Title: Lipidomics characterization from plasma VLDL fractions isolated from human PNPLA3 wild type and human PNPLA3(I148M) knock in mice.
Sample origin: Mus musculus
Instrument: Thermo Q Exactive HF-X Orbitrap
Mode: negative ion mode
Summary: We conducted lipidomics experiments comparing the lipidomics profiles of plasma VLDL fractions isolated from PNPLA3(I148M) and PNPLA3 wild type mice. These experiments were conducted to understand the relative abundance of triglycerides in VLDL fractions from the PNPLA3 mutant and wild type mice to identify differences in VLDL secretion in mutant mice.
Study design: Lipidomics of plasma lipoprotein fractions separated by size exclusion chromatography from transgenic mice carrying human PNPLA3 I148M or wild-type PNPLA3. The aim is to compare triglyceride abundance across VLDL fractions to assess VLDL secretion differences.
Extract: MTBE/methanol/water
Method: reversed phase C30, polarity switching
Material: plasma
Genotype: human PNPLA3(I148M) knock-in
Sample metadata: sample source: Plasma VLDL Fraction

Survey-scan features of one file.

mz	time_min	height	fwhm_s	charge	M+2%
732.593	18.01	9.8e4	5	-	-
203.021	18.01	9.4e4	29	-	-
482.467	18.01	9.1e4	18	-	-
249.006	18.03	2.8e5	28	-	-
840.947	18.03	8.7e4	24	-	-
273.121	18.03	8.6e4	32	-	-
266.910	18.04	8.9e4	50	-	-
262.990	18.07	7.8e4	13	-	-
552.943	18.08	7.8e4	20	-	-
810.640	18.10	7.9e4	6	-	-
698.631	18.13	1.6e5	6	-	-
224.969	18.13	1.5e5	48	-	-
766.620	18.13	1.1e5	4	-	-
840.947	18.14	8.3e4	36	-	-
656.577	18.16	1.5e5	5	-	-
248.730	18.16	1.2e5	12	-	-
713.621	18.16	9.7e4	22	-	-
701.585	18.16	9.7e4	53	-	-
231.049	18.19	9.7e4	79	-	-
808.624	18.20	1.8e5	7	1	-
731.623	18.20	8.6e4	61	-	-
248.945	18.22	2.3e5	27	-	-
249.214	18.23	9.8e4	6	-	-
652.829	18.25	8.4e4	19	-	-
238.008	18.25	8.3e4	15	-	-
264.934	18.26	9.1e4	69	-	-
927.681	18.29	3.9e5	10	-	-
929.687	18.29	1.2e5	4	-	-
1063.655	18.29	8.7e4	11	-	-
386.130	18.29	8.2e4	60	-	-
995.668	18.32	1.1e5	12	1	-
472.936	18.32	7.8e4	15	-	-
226.966	18.33	2.8e5	231	-	-
224.972	18.33	1.3e5	19	-	-
457.167	18.33	7.9e4	26	-	-
928.684	18.35	2.2e5	11	-	-
784.625	18.35	1.4e5	6	-	-
554.874	18.35	1.0e5	55	-	-
849.664	18.35	9.7e4	5	-	-
482.958	18.35	9.1e4	26	-	-
582.910	18.35	8.1e4	9	-	-
510.498	18.35	8.0e4	41	-	-
411.385	18.35	7.9e4	16	-	-
692.622	18.36	1.1e5	4	-	-
924.678	18.36	9.8e4	5	-	-
346.998	18.36	9.1e4	29	-	-
525.491	18.36	7.9e4	30	-	-
428.102	18.38	8.3e4	7	-	-
313.047	18.39	9.3e4	34	-	-
485.421	18.41	9.6e4	43	-	-
209.926	18.41	8.9e4	7	-	-
514.922	18.41	8.2e4	13	-	-
247.795	18.42	9.8e4	6	-	-
250.160	18.42	9.5e4	71	-	-
496.483	18.42	9.2e4	63	-	-
624.860	18.42	8.1e4	34	-	-
498.785	18.44	2.7e5	4	-	-
248.949	18.44	1.9e5	20	-	-
560.877	18.44	1.8e5	9	-	-
352.855	18.44	1.8e5	4	-	-
239.903	18.44	7.8e4	20	-	-
1079.860	18.45	1.6e5	8	1	-
317.966	18.45	8.7e4	33	-	-
249.023	18.47	1.4e5	125	-	-
991.904	18.47	1.0e5	7	1	-
249.214	18.47	8.7e4	15	-	-
248.941	18.48	3.3e5	69	-	-
513.452	18.50	9.6e4	25	-	-
249.117	18.50	9.0e4	17	-	-
245.989	18.51	9.8e4	50	-	-
346.998	18.51	8.6e4	6	-	-
362.941	18.53	1.0e5	25	-	-
500.907	18.53	8.7e4	4	-	-
514.894	18.54	1.3e5	24	-	-
238.932	18.54	9.1e4	33	-	-
455.411	18.54	8.2e4	9	-	-
873.709	18.55	9.2e4	12	-	-
484.955	18.57	8.3e4	25	-	-
264.934	18.58	9.3e4	9	-	-
294.179	18.58	8.7e4	7	-	-
428.102	18.58	8.0e4	20	-	-
712.647	18.60	1.4e5	6	-	-
228.905	18.60	1.0e5	10	-	-
780.633	18.60	9.7e4	6	-	-
262.989	18.60	8.1e4	9	-	-
709.648	18.62	1.1e5	137	-	-
748.609	18.63	2.6e5	6	1	-
348.870	18.63	2.4e5	10	-	-
207.931	18.63	9.0e4	30	-	-
285.909	18.63	9.0e4	65	-	-
294.954	18.66	1.4e5	91	-	-
467.948	18.69	7.8e4	25	-	-
539.505	18.70	1.5e5	112	-	-
260.916	18.72	9.9e4	50	-	-
652.828	18.72	7.8e4	10	-	-
208.073	18.73	8.4e4	14	-	-
385.939	18.73	8.1e4	27	-	-
249.117	18.73	7.9e4	9	-	-
346.997	18.79	1.0e5	30	-	-
762.602	18.79	9.7e4	40	-	-
374.907	18.79	7.8e4	9	-	-
228.906	18.81	1.0e5	7	-	-
411.385	18.81	9.3e4	26	-	-
399.960	18.81	9.1e4	12	-	-
329.159	18.82	1.0e5	117	-	-
840.947	18.82	8.6e4	34	-	-
238.008	18.85	8.4e4	41	-	-
224.969	18.87	1.4e5	27	-	-
731.623	18.87	9.0e4	17	-	-
249.002	18.90	3.1e5	9	-	-
313.047	18.90	1.2e5	17	-	-
550.945	18.90	9.1e4	23	-	-
249.119	18.90	8.2e4	17	-	-
248.949	18.91	2.0e5	11	-	-
694.636	18.91	1.4e5	4	-	-
224.972	18.92	1.3e5	4	-	-
248.730	18.92	1.2e5	19	-	-
500.440	18.92	9.9e4	47	-	-
230.098	18.92	9.8e4	51	-	-
496.483	18.92	9.0e4	26	-	-
248.830	18.92	8.5e4	6	-	-
249.214	18.92	8.2e4	7	-	-
568.540	18.92	8.2e4	7	-	-
266.910	18.94	1.0e5	85	-	-
509.495	18.95	2.3e5	129	-	-
349.875	18.95	8.2e4	11	-	-
384.084	18.97	7.9e4	29	-	-
582.909	18.97	7.8e4	16	-	-
525.471	19.00	8.0e4	6	-	-
1012.774	19.01	1.0e5	7	-	-
374.907	19.01	8.4e4	20	-	-
294.179	19.03	8.0e4	17	-	-
485.421	19.04	8.8e4	28	-	-
610.843	19.04	8.2e4	14	-	-
510.498	19.06	9.5e4	62	-	-
315.082	19.06	8.8e4	74	-	-
457.167	19.06	8.3e4	6	-	-
249.214	19.07	1.0e5	18	-	-
247.794	19.07	8.6e4	37	-	-
612.564	19.07	8.0e4	19	-	-
736.586	19.07	7.9e4	6	-	-
684.608	19.09	1.4e5	5	-	-
273.121	19.09	9.2e4	32	-	-
249.117	19.13	9.5e4	24	-	-
793.630	19.13	9.2e4	15	-	-
358.086	19.13	8.9e4	51	-	-
250.964	19.18	8.2e4	11	-	-
231.048	19.22	7.8e4	8	-	-
337.906	19.24	9.8e4	17	-	-
238.932	19.24	9.3e4	15	-	-
230.098	19.24	8.7e4	12	-	-
579.573	19.24	8.6e4	48	-	-
257.126	19.24	7.9e4	26	-	-
212.911	19.25	1.4e5	11	-	-
248.828	19.25	9.4e4	36	-	-
500.907	19.25	8.3e4	14	-	-
285.909	19.25	8.2e4	15	-	-
239.903	19.25	8.1e4	8	-	-
457.167	19.25	7.8e4	13	-	-
656.823	19.27	8.1e4	6	-	-
249.006	19.28	2.6e5	7	-	-
224.968	19.30	1.6e5	92	-	-
248.950	19.31	2.5e5	20	-	-
756.946	19.31	1.1e5	128	-	-
253.089	19.31	8.1e4	20	-	-
208.073	19.33	1.0e5	6	-	-
386.130	19.34	7.9e4	49	-	-
346.872	19.36	3.8e5	3	-	-
236.930	19.36	1.1e5	31	-	-
219.098	19.36	8.1e4	8	-	-
245.989	19.36	7.9e4	13	-	-
482.958	19.37	1.2e5	5	-	-
249.120	19.37	9.6e4	13	-	-
455.411	19.37	8.6e4	26	-	-
250.964	19.38	8.7e4	6	-	-
793.630	19.41	9.6e4	21	-	-
247.795	19.41	8.0e4	21	-	-
568.893	19.43	9.4e4	42	-	-
241.095	19.43	9.1e4	19	-	-
348.870	19.44	3.6e5	5	-	-
356.901	19.44	1.2e5	16	-	-
390.871	19.44	8.1e4	10	-	-
446.906	19.46	1.6e5	12	-	-
250.161	19.47	1.1e5	21	-	-
248.945	19.49	2.6e5	11	-	-
260.916	19.49	9.4e4	31	-	-
569.514	19.49	8.1e4	23	-	-
840.946	19.52	1.0e5	20	-	-
249.117	19.52	9.3e4	12	-	-
249.214	19.53	8.4e4	10	-	-
538.927	19.55	9.9e4	17	-	-
203.021	19.55	8.1e4	26	-	-
743.596	19.55	7.9e4	13	-	-
248.937	19.56	1.1e5	6	-	-
238.932	19.56	8.5e4	31	-	-
471.405	19.56	7.9e4	8	-	-
249.007	19.58	2.6e5	15	-	-
248.950	19.58	1.8e5	5	-	-
362.942	19.58	9.9e4	42	-	-
278.111	19.58	9.8e4	73	-	-
